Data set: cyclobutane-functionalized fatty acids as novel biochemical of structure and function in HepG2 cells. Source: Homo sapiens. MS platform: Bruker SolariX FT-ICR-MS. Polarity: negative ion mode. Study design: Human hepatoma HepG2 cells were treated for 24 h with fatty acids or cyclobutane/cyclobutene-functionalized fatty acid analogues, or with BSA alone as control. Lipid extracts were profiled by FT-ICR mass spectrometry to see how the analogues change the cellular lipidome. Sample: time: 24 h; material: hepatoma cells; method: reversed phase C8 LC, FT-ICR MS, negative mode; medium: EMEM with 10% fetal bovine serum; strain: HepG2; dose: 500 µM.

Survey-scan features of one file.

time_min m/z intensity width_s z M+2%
26.13 609.546 2.3e5 12 - -
26.13 962.648 2.0e5 13 - -
26.16 648.456 1.5e5 33 - -
26.18 255.523 1.0e6 11 - -
26.22 826.538 1.2e6 106 - -
26.22 1018.672 2.1e5 5 1 -
26.22 766.577 2.0e5 6 - -
26.22 1548.023 1.9e5 15 - -
26.24 749.554 2.4e5 73 - -
26.24 671.067 1.7e5 199 - -
26.24 970.690 1.6e5 37 - -
26.24 747.531 1.5e5 29 - -
26.25 792.534 1.4e6 17 1 15
26.25 1560.016 1.7e5 14 - -
26.27 1534.011 1.3e6 12 1 48
26.27 834.504 5.2e5 16 1 -
26.27 766.473 2.8e5 15 - -
26.27 1526.042 1.8e5 22 1 77
26.28 255.857 6.1e5 14 - -
26.28 383.264 2.2e5 18 2 -
26.30 766.520 2.4e7 19 1 11
26.30 383.278 3.4e5 19 2 -
26.30 1561.020 2.0e5 9 - -
26.30 829.513 1.8e5 14 - -
26.30 153.316 1.6e5 17 - -
26.31 1469.037 2.6e5 16 1 -
26.33 255.523 1.5e6 14 - -
26.33 1279.773 1.5e5 6 - -
26.34 768.509 1.9e5 14 - -
26.36 1484.999 2.6e5 18 - -
26.36 818.549 1.8e5 35 - -
26.37 1510.008 4.0e5 17 1 51
26.37 247.522 3.5e5 6 - -
26.39 238.850 2.4e5 5 - -
26.39 691.537 2.2e5 12 1 -
26.40 1483.995 2.6e5 18 - -
26.42 747.548 1.7e6 132 - -
26.42 1031.675 2.4e5 25 - -
26.43 247.522 5.7e5 4 - -
26.43 969.686 2.2e5 24 - -
26.48 1194.726 3.0e5 9 1 -
26.48 935.727 1.6e5 28 1 -
26.51 1021.714 2.6e5 23 1 -
26.51 642.527 2.6e5 17 - -
26.51 857.587 1.7e5 69 - -
26.52 1032.685 2.0e6 9 1 20
26.52 247.522 1.2e6 5 - -
26.52 995.701 4.2e5 25 - -
26.52 691.593 2.1e5 11 - -
26.52 1000.713 1.8e5 30 - -
26.52 717.486 1.7e5 5 1 -
26.52 1003.751 1.7e5 17 - -
26.52 750.511 1.6e5 17 1 -
26.54 690.493 3.1e5 19 1 -
26.54 1704.152 2.0e5 7 1 -
26.54 997.688 1.6e5 13 - -
26.55 1460.002 1.1e6 13 1 47
26.55 638.560 3.5e5 13 - -
26.55 371.277 3.3e5 8 - -
26.55 664.575 3.1e5 13 1 -
26.55 827.082 1.8e5 72 - -
26.55 1033.659 1.7e5 15 - -
26.55 1498.008 1.5e5 25 - -
26.57 716.507 1.1e7 18 1 11
26.57 1006.671 1.3e6 9 1 29
26.57 238.850 6.9e5 18 3 -
26.57 690.589 4.2e5 12 - -
26.57 784.492 2.2e5 11 - -
26.57 1533.019 2.1e5 16 - -
26.58 1486.010 8.5e5 14 - -
26.58 1488.016 4.9e5 12 1 -
26.58 999.711 2.6e5 29 - -
26.58 780.535 2.0e5 25 1 -
26.60 742.522 2.4e7 18 1 11
26.60 247.522 1.4e6 13 3 -
26.60 788.525 1.3e6 32 - -
26.60 641.523 5.3e5 15 - -
26.60 667.538 4.1e5 14 1 -
26.60 371.277 3.5e5 11 2 -
26.60 716.532 3.3e5 18 1 31
26.60 371.265 2.3e5 17 2 -
26.60 358.269 1.7e5 19 2 -
26.60 148.515 1.5e5 17 - -
26.61 996.703 2.9e5 26 - -
26.61 1433.983 2.4e5 15 1 59
26.61 716.475 2.2e5 10 - -
26.61 716.540 2.0e5 20 - -
26.63 870.643 9.9e5 10 1 19
26.63 1487.013 9.6e5 11 - -
26.63 742.486 4.2e5 18 1 24
26.63 1532.017 1.7e5 16 - -
26.63 1525.031 1.6e5 13 - -
26.63 1057.688 1.5e5 21 - -
26.64 754.521 7.5e5 18 1 -
26.64 998.720 4.4e5 29 - -
26.64 810.506 4.0e5 22 1 -
26.64 693.552 1.9e5 21 1 -
26.64 639.563 1.6e5 15 - -
26.64 805.514 1.5e5 15 - -
26.66 789.528 5.7e5 35 - -
